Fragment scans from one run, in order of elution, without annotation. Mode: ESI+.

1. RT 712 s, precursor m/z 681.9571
MZ:87.0491, I:6; MZ:117.0951, I:5; MZ:226.9564, I:8; MZ:347.2052, I:5; MZ:366.2303, I:5; MZ:381.2333, I:5; MZ:410.2615, I:5; MZ:417.2646, I:5; MZ:425.2674, I:5; MZ:432.2719, I:6; MZ:449.2685, I:5; MZ:468.3030, I:5; MZ:475.3096, I:9; MZ:490.3116, I:5; MZ:497.3225, I:7; MZ:526.3477, I:5; MZ:555.3660, I:5; MZ:570.3735, I:6; MZ:678.4507, I:12; MZ:678.7047, I:6; MZ:679.4552, I:6; MZ:681.9557, I:100

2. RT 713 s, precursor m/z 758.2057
MZ:117.0959, I:54; MZ:175.1375, I:57; MZ:380.2444, I:51; MZ:389.2547, I:47; MZ:402.2638, I:62; MZ:409.2693, I:56; MZ:431.2827, I:60; MZ:433.2776, I:46; MZ:438.2902, I:63; MZ:447.2957, I:59; MZ:460.3053, I:68; MZ:467.3156, I:74; MZ:489.3253, I:100; MZ:496.3338, I:60; MZ:505.3352, I:49; MZ:518.3431, I:50; MZ:547.3640, I:55; MZ:563.3788, I:45; MZ:621.4181, I:52; MZ:723.4866, I:46; MZ:737.5013, I:57; MZ:756.4961, I:49

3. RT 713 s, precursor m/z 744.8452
MZ:117.0965, I:8; MZ:389.2531, I:7; MZ:409.2707, I:7; MZ:438.2917, I:11; MZ:438.7928, I:5; MZ:447.2947, I:7; MZ:467.3141, I:11; MZ:467.8156, I:5; MZ:496.3344, I:9; MZ:505.3365, I:6; MZ:525.3528, I:8; MZ:554.3768, I:5; MZ:563.3773, I:6; MZ:621.4179, I:6; MZ:679.4619, I:7; MZ:725.4999, I:20; MZ:725.8340, I:16; MZ:726.1705, I:14; MZ:726.5007, I:5; MZ:737.5007, I:6; MZ:741.1806, I:5; MZ:744.8460, I:100

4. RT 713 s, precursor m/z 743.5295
MZ:117.0971, I:18; MZ:380.2470, I:22; MZ:389.2517, I:18; MZ:409.2714, I:21; MZ:438.2931, I:29; MZ:447.2970, I:27; MZ:467.3108, I:29; MZ:496.3344, I:24; MZ:505.3388, I:19; MZ:525.3536, I:20; MZ:554.3740, I:17; MZ:563.3765, I:17; MZ:621.4224, I:16; MZ:679.4650, I:20; MZ:725.4993, I:50; MZ:725.8350, I:63; MZ:726.1663, I:25; MZ:737.5035, I:22; MZ:740.1743, I:48; MZ:740.5087, I:100; MZ:740.8445, I:60; MZ:741.1788, I:27

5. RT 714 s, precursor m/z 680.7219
MZ:117.0963, I:29; MZ:175.1354, I:31; MZ:186.1281, I:29; MZ:388.2440, I:33; MZ:417.2643, I:34; MZ:424.2750, I:36; MZ:425.2655, I:34; MZ:439.2818, I:25; MZ:446.2857, I:45; MZ:475.3092, I:26; MZ:497.3258, I:27; MZ:504.3256, I:32; MZ:533.3544, I:26; MZ:541.3499, I:30; MZ:555.3633, I:42; MZ:598.4033, I:31; MZ:667.4470, I:29; MZ:677.4146, I:100; MZ:677.9565, I:41; MZ:678.2080, I:58; MZ:678.4131, I:63; MZ:678.4597, I:79

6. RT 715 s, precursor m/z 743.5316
MZ:117.0972, I:27; MZ:175.1381, I:29; MZ:389.2561, I:37; MZ:409.2715, I:47; MZ:438.2913, I:46; MZ:447.2969, I:50; MZ:467.3135, I:54; MZ:496.3354, I:56; MZ:496.8341, I:34; MZ:505.3359, I:34; MZ:525.3549, I:41; MZ:554.3775, I:42; MZ:563.3821, I:39; MZ:621.4232, I:39; MZ:679.4623, I:41; MZ:725.5015, I:49; MZ:725.8331, I:43; MZ:726.1713, I:26; MZ:737.5042, I:49; MZ:740.1796, I:57; MZ:740.5129, I:100; MZ:740.8469, I:53

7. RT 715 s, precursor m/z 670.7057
MZ:99.0868, I:4; MZ:157.1297, I:7; MZ:226.9561, I:4; MZ:395.2560, I:4; MZ:431.2793, I:5; MZ:439.2791, I:5; MZ:446.2876, I:7; MZ:453.2954, I:5; MZ:482.3163, I:4; MZ:497.3291, I:6; MZ:533.3474, I:4; MZ:562.3705, I:5; MZ:598.4105, I:5; MZ:620.4147, I:4; MZ:623.3980, I:4; MZ:651.4379, I:4; MZ:656.6967, I:4; MZ:667.2033, I:20; MZ:667.4543, I:20; MZ:667.7040, I:10; MZ:667.9511, I:4; MZ:670.7045, I:100

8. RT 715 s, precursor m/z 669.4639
MZ:87.0496, I:13; MZ:158.9674, I:23; MZ:226.9557, I:56; MZ:391.2336, I:12; MZ:410.2626, I:14; MZ:439.2801, I:13; MZ:475.3073, I:15; MZ:497.3297, I:12; MZ:533.3443, I:14; MZ:562.3699, I:20; MZ:577.3724, I:12; MZ:613.4241, I:14; MZ:637.4240, I:12; MZ:665.9639, I:22; MZ:666.2126, I:61; MZ:666.4600, I:80; MZ:666.7046, I:31; MZ:666.9534, I:71; MZ:667.2000, I:100; MZ:667.4512, I:94; MZ:667.7060, I:35; MZ:667.9424, I:17

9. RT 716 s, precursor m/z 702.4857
MZ:117.0960, I:22; MZ:133.0906, I:22; MZ:158.9682, I:29; MZ:226.9549, I:100; MZ:362.9313, I:30; MZ:380.2541, I:22; MZ:409.2727, I:30; MZ:467.3135, I:28; MZ:491.3175, I:27; MZ:496.3302, I:34; MZ:525.3583, I:24; MZ:525.8582, I:28; MZ:583.3967, I:30; MZ:670.9576, I:23; MZ:681.7109, I:25; MZ:681.9634, I:67; MZ:682.2147, I:50; MZ:682.4705, I:28; MZ:698.9683, I:44; MZ:699.4633, I:55; MZ:699.9667, I:30; MZ:702.4860, I:34

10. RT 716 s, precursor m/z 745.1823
MZ:117.0960, I:5; MZ:380.2480, I:5; MZ:389.2539, I:5; MZ:409.2704, I:7; MZ:438.2916, I:9; MZ:438.7921, I:5; MZ:447.2959, I:6; MZ:467.3128, I:8; MZ:467.8162, I:5; MZ:496.3328, I:8; MZ:496.8356, I:5; MZ:505.3359, I:6; MZ:525.3558, I:6; MZ:525.8565, I:4; MZ:554.3719, I:5; MZ:563.3796, I:4; MZ:621.4208, I:4; MZ:679.4604, I:5; MZ:725.5007, I:4; MZ:725.8376, I:5; MZ:737.5066, I:7; MZ:745.1828, I:100

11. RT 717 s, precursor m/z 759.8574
MZ:117.0960, I:3; MZ:175.1379, I:3; MZ:373.2426, I:3; MZ:402.2625, I:4; MZ:409.2699, I:4; MZ:431.2832, I:5; MZ:433.2798, I:4; MZ:438.2922, I:4; MZ:447.2955, I:3; MZ:460.3040, I:4; MZ:460.8066, I:3; MZ:467.3107, I:4; MZ:489.3266, I:5; MZ:489.8283, I:2; MZ:496.3339, I:4; MZ:518.3450, I:4; MZ:547.3679, I:3; MZ:549.3641, I:3; MZ:665.4494, I:3; MZ:679.4644, I:3; MZ:737.5048, I:4; MZ:759.8586, I:100

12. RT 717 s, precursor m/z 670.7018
MZ:133.0913, I:3; MZ:226.9562, I:6; MZ:374.2331, I:3; MZ:381.2436, I:3; MZ:388.2466, I:3; MZ:410.2557, I:3; MZ:453.2889, I:4; MZ:468.3047, I:3; MZ:496.3338, I:4; MZ:504.3336, I:3; MZ:505.3362, I:4; MZ:526.3474, I:3; MZ:533.3493, I:4; MZ:562.8765, I:3; MZ:591.3925, I:3; MZ:591.9028, I:3; MZ:613.4080, I:3; MZ:656.4409, I:3; MZ:667.1948, I:10; MZ:667.4559, I:9; MZ:667.6984, I:5; MZ:670.7023, I:100

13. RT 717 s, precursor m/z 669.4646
MZ:87.0493, I:32; MZ:99.0848, I:21; MZ:117.0965, I:20; MZ:158.9690, I:32; MZ:226.9547, I:66; MZ:395.2532, I:21; MZ:410.2610, I:18; MZ:460.2982, I:19; MZ:468.3061, I:23; MZ:497.3257, I:19; MZ:511.3344, I:21; MZ:533.3451, I:18; MZ:656.4401, I:19; MZ:665.9574, I:50; MZ:666.2078, I:100; MZ:666.4601, I:82; MZ:666.7052, I:52; MZ:666.9495, I:65; MZ:667.1089, I:26; MZ:667.2044, I:63; MZ:667.4485, I:84; MZ:667.7026, I:29

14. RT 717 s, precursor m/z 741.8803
MZ:117.0961, I:55; MZ:186.1295, I:41; MZ:380.2490, I:51; MZ:389.2529, I:52; MZ:409.2713, I:80; MZ:409.7737, I:45; MZ:438.2907, I:100; MZ:438.7953, I:47; MZ:447.2948, I:71; MZ:467.3128, I:87; MZ:496.3362, I:87; MZ:496.8343, I:43; MZ:505.3360, I:55; MZ:525.3541, I:75; MZ:554.3782, I:59; MZ:563.3770, I:50; MZ:583.3951, I:46; MZ:621.4211, I:61; MZ:679.4626, I:58; MZ:737.5046, I:71; MZ:740.1734, I:44; MZ:740.2473, I:46

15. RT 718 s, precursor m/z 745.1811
MZ:117.0954, I:4; MZ:175.1365, I:3; MZ:380.2491, I:5; MZ:389.2542, I:5; MZ:409.2701, I:7; MZ:438.2911, I:9; MZ:438.7911, I:4; MZ:447.2945, I:6; MZ:467.3128, I:8; MZ:467.8141, I:5; MZ:496.3307, I:7; MZ:496.8335, I:4; MZ:505.3364, I:4; MZ:525.3520, I:6; MZ:525.8552, I:4; MZ:554.3719, I:5; MZ:563.3767, I:5; MZ:621.4207, I:5; MZ:679.4603, I:5; MZ:737.5024, I:8; MZ:738.5048, I:3; MZ:745.1819, I:100

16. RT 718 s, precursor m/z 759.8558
MZ:117.0957, I:3; MZ:157.1268, I:3; MZ:373.2449, I:3; MZ:375.2395, I:3; MZ:402.2597, I:3; MZ:409.2663, I:3; MZ:431.2839, I:5; MZ:433.2791, I:3; MZ:438.2900, I:4; MZ:447.2949, I:3; MZ:460.3033, I:6; MZ:467.3095, I:4; MZ:489.3220, I:4; MZ:496.3327, I:4; MZ:505.3358, I:3; MZ:518.3444, I:3; MZ:547.3631, I:3; MZ:665.4471, I:3; MZ:679.4611, I:3; MZ:723.4855, I:2; MZ:737.5018, I:2; MZ:759.8563, I:100

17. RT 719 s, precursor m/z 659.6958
MZ:226.9552, I:6; MZ:366.2300, I:4; MZ:395.2598, I:4; MZ:438.2897, I:6; MZ:446.2949, I:4; MZ:468.3034, I:6; MZ:482.8199, I:4; MZ:489.3248, I:4; MZ:505.3297, I:4; MZ:511.8417, I:4; MZ:525.3490, I:5; MZ:526.3389, I:4; MZ:555.3647, I:4; MZ:556.3694, I:4; MZ:569.3880, I:4; MZ:591.3896, I:4; MZ:645.1829, I:4; MZ:656.1909, I:18; MZ:656.4414, I:19; MZ:656.6960, I:13; MZ:656.9435, I:6; MZ:659.6958, I:100

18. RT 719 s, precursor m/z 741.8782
MZ:117.0962, I:41; MZ:175.1370, I:34; MZ:380.2493, I:50; MZ:389.2519, I:51; MZ:409.2707, I:60; MZ:438.2907, I:86; MZ:438.7935, I:38; MZ:447.2962, I:72; MZ:467.3114, I:100; MZ:467.8137, I:50; MZ:496.3318, I:70; MZ:496.8338, I:38; MZ:505.3347, I:52; MZ:525.3527, I:56; MZ:525.8553, I:33; MZ:554.3749, I:41; MZ:563.3766, I:40; MZ:583.3955, I:34; MZ:621.4188, I:58; MZ:679.4608, I:60; MZ:737.5018, I:50; MZ:740.2471, I:41

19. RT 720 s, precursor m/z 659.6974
MZ:117.0952, I:4; MZ:388.2395, I:4; MZ:409.2695, I:4; MZ:410.2592, I:4; MZ:417.2654, I:4; MZ:424.2758, I:4; MZ:438.2931, I:4; MZ:439.2765, I:5; MZ:453.2983, I:5; MZ:467.3130, I:5; MZ:477.3060, I:3; MZ:482.3190, I:4; MZ:504.3235, I:5; MZ:511.3387, I:4; MZ:526.3400, I:4; MZ:540.3589, I:4; MZ:562.3722, I:4; MZ:656.1922, I:12; MZ:656.4392, I:11; MZ:656.6951, I:8; MZ:656.9385, I:4; MZ:659.6951, I:100

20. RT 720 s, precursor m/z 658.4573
MZ:90.9836, I:15; MZ:117.0945, I:15; MZ:157.1280, I:15; MZ:389.2476, I:18; MZ:395.2516, I:20; MZ:409.2726, I:20; MZ:410.2629, I:15; MZ:438.7950, I:14; MZ:453.2928, I:16; MZ:496.3265, I:23; MZ:497.3378, I:15; MZ:511.3330, I:23; MZ:525.3533, I:18; MZ:526.3411, I:14; MZ:540.8627, I:14; MZ:555.3680, I:15; MZ:569.3804, I:16; MZ:655.9453, I:65; MZ:656.1909, I:100; MZ:656.4413, I:89; MZ:656.6961, I:33; MZ:656.9401, I:20

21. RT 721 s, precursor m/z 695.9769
MZ:226.9551, I:12; MZ:447.2933, I:6; MZ:467.3122, I:9; MZ:496.3274, I:6; MZ:525.3461, I:6; MZ:526.3445, I:5; MZ:554.3750, I:5; MZ:555.8699, I:5; MZ:583.3917, I:8; MZ:681.4616, I:11; MZ:681.7068, I:24; MZ:681.9574, I:16; MZ:682.2122, I:14; MZ:692.4640, I:56; MZ:692.7156, I:100; MZ:692.9092, I:6; MZ:692.9667, I:97; MZ:693.2169, I:54; MZ:693.4650, I:27; MZ:693.7208, I:14; MZ:693.9630, I:6; MZ:695.9747, I:49

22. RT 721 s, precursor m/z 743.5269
MZ:117.0951, I:58; MZ:186.1282, I:38; MZ:380.2464, I:68; MZ:389.2506, I:65; MZ:409.2685, I:79; MZ:409.7724, I:42; MZ:438.2890, I:100; MZ:438.7899, I:51; MZ:447.2937, I:83; MZ:467.3112, I:97; MZ:467.8111, I:50; MZ:496.3313, I:95; MZ:496.8318, I:58; MZ:505.3334, I:68; MZ:525.3510, I:72; MZ:525.8527, I:37; MZ:554.3713, I:61; MZ:563.3751, I:75; MZ:621.4175, I:69; MZ:679.4604, I:77; MZ:737.5020, I:81; MZ:740.4985, I:48

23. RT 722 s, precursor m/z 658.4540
MZ:117.0949, I:34; MZ:158.9692, I:43; MZ:226.9526, I:39; MZ:395.2547, I:37; MZ:409.2701, I:34; MZ:410.2552, I:40; MZ:417.2675, I:34; MZ:446.7948, I:35; MZ:460.3044, I:39; MZ:467.8140, I:36; MZ:475.3091, I:35; MZ:496.3317, I:31; MZ:497.3221, I:42; MZ:504.3392, I:34; MZ:511.3371, I:35; MZ:526.3416, I:43; MZ:651.4261, I:31; MZ:655.9381, I:100; MZ:656.1882, I:94; MZ:656.4381, I:96; MZ:656.6869, I:50; MZ:656.9470, I:48

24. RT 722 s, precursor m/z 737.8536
MZ:99.0854, I:35; MZ:117.0959, I:81; MZ:157.1097, I:37; MZ:157.1251, I:42; MZ:175.1364, I:69; MZ:186.1271, I:41; MZ:233.1770, I:53; MZ:380.2487, I:48; MZ:389.2511, I:65; MZ:409.2676, I:91; MZ:409.7723, I:39; MZ:438.2907, I:94; MZ:447.2931, I:83; MZ:467.3108, I:100; MZ:496.3317, I:85; MZ:505.3350, I:72; MZ:525.3520, I:63; MZ:554.3739, I:40; MZ:563.3754, I:71; MZ:583.3930, I:41; MZ:621.4196, I:71; MZ:679.4614, I:77

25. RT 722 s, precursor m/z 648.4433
MZ:216.9286, I:5; MZ:226.9552, I:7; MZ:409.2697, I:7; MZ:424.2715, I:6; MZ:431.2865, I:6; MZ:438.2910, I:6; MZ:505.3354, I:5; MZ:518.3432, I:6; MZ:525.3596, I:6; MZ:547.3613, I:6; MZ:554.3729, I:8; MZ:576.3804, I:5; MZ:634.1745, I:6; MZ:634.4328, I:6; MZ:644.9341, I:28; MZ:645.1804, I:35; MZ:645.4298, I:39; MZ:645.6827, I:19; MZ:645.9373, I:12; MZ:646.4287, I:18; MZ:646.9273, I:8; MZ:648.4400, I:100

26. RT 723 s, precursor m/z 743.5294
MZ:117.0961, I:52; MZ:175.1371, I:48; MZ:380.2482, I:58; MZ:389.2527, I:57; MZ:409.2698, I:86; MZ:438.2905, I:95; MZ:438.7918, I:45; MZ:447.2949, I:87; MZ:467.3112, I:100; MZ:467.8138, I:53; MZ:496.3315, I:96; MZ:496.8331, I:43; MZ:505.3355, I:72; MZ:525.3529, I:69; MZ:525.8560, I:38; MZ:554.3735, I:56; MZ:563.3774, I:63; MZ:583.3969, I:38; MZ:621.4183, I:70; MZ:679.4626, I:75; MZ:737.5026, I:80; MZ:740.4991, I:36

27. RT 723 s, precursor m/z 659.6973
MZ:157.1253, I:3; MZ:226.9560, I:4; MZ:409.2684, I:3; MZ:419.2631, I:3; MZ:424.2779, I:4; MZ:439.2899, I:3; MZ:446.2874, I:3; MZ:467.3108, I:4; MZ:482.3153, I:4; MZ:489.3268, I:3; MZ:496.3391, I:3; MZ:504.3264, I:3; MZ:505.3323, I:3; MZ:526.3432, I:3; MZ:547.3647, I:3; MZ:569.3751, I:3; MZ:651.4258, I:3; MZ:656.1917, I:3; MZ:656.4394, I:3; MZ:656.6909, I:3; MZ:656.9433, I:3; MZ:659.6927, I:100

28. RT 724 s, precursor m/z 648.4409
MZ:117.0966, I:6; MZ:388.2473, I:5; MZ:402.2543, I:5; MZ:409.2689, I:5; MZ:417.2678, I:6; MZ:433.2783, I:5; MZ:438.2859, I:7; MZ:467.3102, I:6; MZ:489.3213, I:5; MZ:489.8268, I:5; MZ:518.3489, I:6; MZ:547.3627, I:6; MZ:554.3703, I:6; MZ:583.4000, I:8; MZ:644.9351, I:15; MZ:645.1812, I:26; MZ:645.4381, I:26; MZ:645.6920, I:18; MZ:645.9287, I:9; MZ:646.4255, I:11; MZ:646.9351, I:6; MZ:648.4389, I:100

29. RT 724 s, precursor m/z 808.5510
MZ:117.0959, I:7; MZ:157.1281, I:3; MZ:233.1795, I:4; MZ:388.2439, I:3; MZ:409.2717, I:3; MZ:438.2967, I:3; MZ:446.2906, I:4; MZ:447.2935, I:3; MZ:475.3034, I:3; MZ:504.3323, I:3; MZ:505.3351, I:4; MZ:533.3481, I:6; MZ:562.3755, I:3; MZ:679.4623, I:3; MZ:737.4968, I:4; MZ:744.8444, I:4; MZ:745.1840, I:6; MZ:759.5209, I:6; MZ:759.8570, I:6; MZ:760.1890, I:3; MZ:795.5409, I:4; MZ:808.5544, I:100

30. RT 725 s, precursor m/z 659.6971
MZ:99.0863, I:3; MZ:117.0961, I:4; MZ:395.2561, I:3; MZ:409.2670, I:4; MZ:424.2727, I:5; MZ:431.2795, I:3; MZ:438.2897, I:4; MZ:446.2884, I:3; MZ:467.3125, I:4; MZ:475.3112, I:3; MZ:482.3117, I:4; MZ:489.3224, I:3; MZ:497.3236, I:4; MZ:518.3474, I:3; MZ:525.3472, I:3; MZ:533.3517, I:3; MZ:540.3582, I:3; MZ:547.3607, I:3; MZ:576.3922, I:3; MZ:591.3907, I:3; MZ:598.4055, I:3; MZ:659.6957, I:100

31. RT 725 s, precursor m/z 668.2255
MZ:87.0500, I:41; MZ:117.0959, I:51; MZ:158.9686, I:42; MZ:175.1379, I:36; MZ:226.9555, I:85; MZ:349.1870, I:36; MZ:409.2673, I:42; MZ:424.2747, I:37; MZ:438.2940, I:40; MZ:467.3076, I:37; MZ:496.3281, I:62; MZ:505.3214, I:36; MZ:525.3497, I:36; MZ:534.3383, I:35; MZ:563.3623, I:38; MZ:621.4067, I:36; MZ:648.4323, I:34; MZ:650.4261, I:35; MZ:665.9573, I:98; MZ:666.2048, I:95; MZ:666.4614, I:100; MZ:666.7081, I:64

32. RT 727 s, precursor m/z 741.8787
MZ:117.0961, I:56; MZ:175.1377, I:48; MZ:380.2501, I:64; MZ:389.2539, I:59; MZ:409.2710, I:91; MZ:409.7722, I:40; MZ:438.2911, I:94; MZ:438.7932, I:55; MZ:447.2957, I:73; MZ:467.3117, I:100; MZ:467.8147, I:47; MZ:496.3328, I:94; MZ:496.8345, I:51; MZ:505.3386, I:67; MZ:525.3542, I:84; MZ:525.8561, I:48; MZ:554.3746, I:59; MZ:563.3786, I:66; MZ:583.3978, I:37; MZ:621.4186, I:62; MZ:679.4628, I:75; MZ:737.5042, I:79

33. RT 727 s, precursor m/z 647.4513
MZ:117.0964, I:39; MZ:373.2393, I:27; MZ:395.2512, I:30; MZ:431.2798, I:41; MZ:438.2902, I:46; MZ:447.2995, I:30; MZ:460.8095, I:28; MZ:475.3130, I:49; MZ:482.3216, I:33; MZ:489.3294, I:42; MZ:496.8331, I:29; MZ:511.3288, I:32; MZ:547.3661, I:31; MZ:554.3802, I:31; MZ:563.3766, I:30; MZ:577.3843, I:29; MZ:583.3956, I:34; MZ:644.9352, I:72; MZ:645.1844, I:100; MZ:645.4382, I:69; MZ:645.6830, I:38; MZ:645.9364, I:33

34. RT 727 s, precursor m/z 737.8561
MZ:99.0867, I:35; MZ:115.0807, I:41; MZ:117.0962, I:95; MZ:157.1265, I:35; MZ:175.1377, I:81; MZ:186.1283, I:53; MZ:233.1788, I:55; MZ:380.2500, I:62; MZ:389.2549, I:81; MZ:409.2703, I:80; MZ:438.2919, I:84; MZ:447.2963, I:97; MZ:467.3130, I:100; MZ:496.3337, I:77; MZ:505.3378, I:99; MZ:525.3542, I:68; MZ:525.8560, I:35; MZ:554.3759, I:49; MZ:563.3796, I:72; MZ:583.3994, I:37; MZ:621.4191, I:62; MZ:679.4637, I:87

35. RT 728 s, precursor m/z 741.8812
MZ:117.0963, I:42; MZ:175.1386, I:34; MZ:380.2505, I:64; MZ:389.2536, I:56; MZ:409.2704, I:74; MZ:438.2910, I:87; MZ:438.7923, I:43; MZ:447.2956, I:82; MZ:467.3124, I:100; MZ:467.8147, I:46; MZ:496.3329, I:84; MZ:496.8346, I:47; MZ:505.3365, I:54; MZ:525.3524, I:65; MZ:525.8557, I:33; MZ:554.3742, I:56; MZ:563.3767, I:55; MZ:583.3954, I:37; MZ:621.4205, I:53; MZ:679.4604, I:65; MZ:737.5039, I:69; MZ:738.5096, I:31

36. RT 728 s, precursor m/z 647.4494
MZ:117.0941, I:52; MZ:380.2446, I:47; MZ:402.2649, I:32; MZ:409.2730, I:49; MZ:432.2776, I:41; MZ:435.2622, I:42; MZ:438.2881, I:55; MZ:446.2863, I:33; MZ:461.3014, I:34; MZ:468.3046, I:41; MZ:475.3067, I:40; MZ:489.3282, I:49; MZ:518.3461, I:34; MZ:525.8555, I:40; MZ:548.3668, I:47; MZ:583.3991, I:38; MZ:612.4214, I:35; MZ:621.4160, I:52; MZ:644.9351, I:100; MZ:645.1818, I:62; MZ:645.4294, I:63; MZ:645.6890, I:32

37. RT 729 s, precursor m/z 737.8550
MZ:108.0910, I:37; MZ:117.0958, I:91; MZ:157.1273, I:36; MZ:175.1373, I:64; MZ:186.1295, I:35; MZ:233.1780, I:40; MZ:313.2022, I:33; MZ:331.2116, I:30; MZ:380.2503, I:50; MZ:389.2533, I:54; MZ:409.2706, I:70; MZ:438.2917, I:83; MZ:447.2950, I:100; MZ:467.3133, I:75; MZ:496.3337, I:89; MZ:505.3370, I:92; MZ:525.3542, I:64; MZ:554.3777, I:47; MZ:563.3796, I:64; MZ:583.3954, I:30; MZ:621.4185, I:74; MZ:679.4631, I:56

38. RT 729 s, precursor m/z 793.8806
MZ:99.0862, I:4; MZ:117.0957, I:6; MZ:157.1273, I:4; MZ:175.1366, I:5; MZ:366.2346, I:3; MZ:395.2502, I:3; MZ:409.2697, I:5; MZ:438.2915, I:6; MZ:453.2960, I:5; MZ:467.3152, I:5; MZ:482.3164, I:6; MZ:496.3338, I:3; MZ:496.8305, I:3; MZ:511.3362, I:7; MZ:525.3578, I:4; MZ:540.3580, I:6; MZ:679.4584, I:4; MZ:709.4708, I:3; MZ:744.8476, I:7; MZ:745.1826, I:9; MZ:745.5195, I:4; MZ:793.8807, I:100

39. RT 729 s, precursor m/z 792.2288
MZ:99.0839, I:47; MZ:117.0963, I:100; MZ:157.1259, I:49; MZ:175.1373, I:91; MZ:186.1285, I:49; MZ:395.2542, I:48; MZ:409.2711, I:59; MZ:424.2739, I:50; MZ:438.2884, I:62; MZ:453.2933, I:66; MZ:467.3084, I:52; MZ:482.3153, I:56; MZ:505.3383, I:59; MZ:511.3355, I:69; MZ:540.3566, I:58; MZ:563.3806, I:46; MZ:621.4208, I:51; MZ:679.4624, I:60; MZ:709.4677, I:48; MZ:737.5060, I:65; MZ:745.1776, I:83; MZ:745.5161, I:81

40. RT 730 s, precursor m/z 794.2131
MZ:117.0952, I:6; MZ:175.1377, I:6; MZ:395.2547, I:6; MZ:409.2691, I:5; MZ:424.2773, I:7; MZ:438.2900, I:6; MZ:453.2935, I:6; MZ:467.3114, I:6; MZ:467.8137, I:5; MZ:482.3169, I:8; MZ:496.3314, I:7; MZ:511.3351, I:5; MZ:525.3544, I:8; MZ:525.8523, I:5; MZ:540.3577, I:6; MZ:621.4195, I:5; MZ:737.5043, I:7; MZ:744.8442, I:12; MZ:745.1816, I:11; MZ:745.5176, I:7; MZ:767.5103, I:5; MZ:794.2145, I:100

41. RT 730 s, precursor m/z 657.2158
MZ:117.0957, I:88; MZ:175.1357, I:75; MZ:374.2340, I:49; MZ:409.2713, I:65; MZ:425.2617, I:58; MZ:431.2794, I:66; MZ:438.2878, I:70; MZ:438.7886, I:64; MZ:439.2851, I:58; MZ:453.2958, I:49; MZ:454.2866, I:67; MZ:460.2988, I:59; MZ:467.8095, I:70; MZ:512.3317, I:54; MZ:525.3451, I:100; MZ:554.3703, I:68; MZ:555.3598, I:56; MZ:562.3705, I:51; MZ:570.3687, I:81; MZ:599.3932, I:53; MZ:599.8896, I:51; MZ:628.4114, I:62

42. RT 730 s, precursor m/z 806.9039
MZ:115.0793, I:36; MZ:117.0956, I:100; MZ:157.1265, I:52; MZ:175.1364, I:82; MZ:186.1293, I:54; MZ:233.1780, I:43; MZ:409.2724, I:55; MZ:417.2687, I:47; MZ:438.2890, I:52; MZ:446.2867, I:65; MZ:447.2939, I:46; MZ:467.3129, I:41; MZ:475.3053, I:51; MZ:496.3302, I:50; MZ:504.3281, I:72; MZ:505.3350, I:43; MZ:533.3499, I:48; MZ:554.3723, I:39; MZ:562.3735, I:39; MZ:563.3823, I:40; MZ:591.3920, I:56; MZ:621.4173, I:37

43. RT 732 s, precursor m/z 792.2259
MZ:115.0810, I:38; MZ:117.0956, I:53; MZ:175.1361, I:53; MZ:186.1287, I:35; MZ:395.2541, I:35; MZ:409.2701, I:40; MZ:424.2746, I:45; MZ:438.2910, I:58; MZ:447.2945, I:46; MZ:453.2963, I:70; MZ:453.7954, I:41; MZ:482.3169, I:56; MZ:496.3341, I:46; MZ:511.3346, I:42; MZ:525.3506, I:43; MZ:540.3546, I:35; MZ:554.3796, I:35; MZ:569.3859, I:34; MZ:744.8494, I:100; MZ:745.1804, I:94; MZ:745.5162, I:64; MZ:767.5125, I:35

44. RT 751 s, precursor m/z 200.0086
MZ:84.9685, I:14; MZ:90.9561, I:5; MZ:122.9586, I:5; MZ:125.0116, I:5; MZ:132.9803, I:5; MZ:140.9706, I:17; MZ:156.9861, I:8; MZ:158.9802, I:32; MZ:168.9306, I:4; MZ:168.9772, I:5; MZ:174.9955, I:20; MZ:176.9916, I:100; MZ:192.9930, I:4; MZ:195.0023, I:30

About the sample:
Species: Mus musculus
MS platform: impact
Preparation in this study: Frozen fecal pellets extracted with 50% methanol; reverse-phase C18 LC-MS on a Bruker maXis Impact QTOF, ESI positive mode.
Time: day 7 post-infection
Latitude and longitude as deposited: 32.84 N, 117.26 W
Treatment: Trypanosoma cruzi infection (CL+Luc)
Material: feces
Extract: 50% methanol
Health: Chagas disease (infected)
Infection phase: post
Method: LC-MS C18 positive ESI, maXis Impact
